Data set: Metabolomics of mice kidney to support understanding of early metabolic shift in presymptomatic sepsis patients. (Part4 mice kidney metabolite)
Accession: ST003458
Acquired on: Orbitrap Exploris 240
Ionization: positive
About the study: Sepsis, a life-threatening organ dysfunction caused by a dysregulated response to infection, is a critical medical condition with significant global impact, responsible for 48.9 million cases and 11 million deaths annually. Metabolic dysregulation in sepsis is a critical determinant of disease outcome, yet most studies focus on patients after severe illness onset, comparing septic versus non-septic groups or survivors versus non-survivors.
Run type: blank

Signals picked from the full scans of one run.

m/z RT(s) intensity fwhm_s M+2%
332.291 644 6.3e4 8 -
99.080 645 8.6e4 45 -
290.926 645 8.3e4 102 -
670.233 645 6.1e4 14 -
233.175 646 7.4e4 14 -
683.424 646 3.5e5 6 -
163.075 646 6.8e4 8 -
141.001 646 5.3e4 7 -
601.472 647 2.0e5 6 -
285.298 647 9.5e4 54 -
369.429 647 9.3e4 49 -
427.378 647 8.8e4 22 -
507.794 647 8.1e4 10 -
687.441 647 6.9e4 11 -
615.456 647 6.7e4 4 -
215.126 647 6.7e4 16 -
181.987 647 6.6e4 5 -
517.779 647 6.1e4 5 -
576.378 648 2.2e5 6 -
319.284 648 8.0e4 39 -
284.267 648 7.0e4 8 -
207.159 648 6.9e4 11 -
187.133 648 6.8e4 14 -
483.377 648 9.7e4 22 -
246.178 648 8.1e4 5 -
135.969 648 5.5e4 4 -
804.490 649 1.1e5 45 -
282.204 649 7.8e4 22 -
131.070 649 7.2e4 16 -
760.542 649 7.1e4 5 -
157.084 649 6.5e4 14 -
760.464 650 7.9e4 22 -
532.711 650 7.5e4 12 -
609.881 650 7.1e4 14 -
691.351 650 6.7e4 9 -
70.073 650 6.2e4 4 -
684.204 650 5.0e4 4 -
579.362 650 7.5e4 8 -
684.297 650 6.2e4 10 -
244.227 650 6.0e4 9 -
